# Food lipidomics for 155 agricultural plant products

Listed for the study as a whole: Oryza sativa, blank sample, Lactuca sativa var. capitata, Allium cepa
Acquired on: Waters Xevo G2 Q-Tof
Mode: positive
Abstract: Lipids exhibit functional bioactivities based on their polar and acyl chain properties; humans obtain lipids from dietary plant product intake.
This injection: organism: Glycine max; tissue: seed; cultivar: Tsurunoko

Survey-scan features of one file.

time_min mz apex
14.43 225.1116 1.1e3
14.43 169.1199 7.9e2
14.43 269.1438 6.6e2
14.43 229.1445 1.4e3
14.43 179.1049 7.5e2
14.43 103.9525 6.4e2
14.43 251.1869 6.1e2
14.43 272.1506 5.4e2
14.44 228.1941 1.8e3
14.44 272.1563 8.2e2
14.44 255.1907 8.0e2
14.44 267.1498 7.5e2
14.44 167.0740 6.4e2
14.45 211.1292 1.8e3
14.45 130.1585 9.8e2
14.45 188.9648 6.8e2
14.45 230.1476 6.7e2
14.45 195.1246 6.3e2
14.45 234.1339 5.5e2
14.45 109.0660 6.7e2
14.45 183.1353 6.2e2
14.45 165.0982 6.0e2
14.46 195.1406 7.5e2
14.46 182.1868 8.2e2
14.46 279.1604 1.2e3
14.46 269.1772 6.1e2
14.47 260.1452 1.1e3
14.48 316.1734 8.8e2
14.48 137.0948 5.8e2
14.49 253.1456 6.9e2
14.49 111.0889 6.7e2
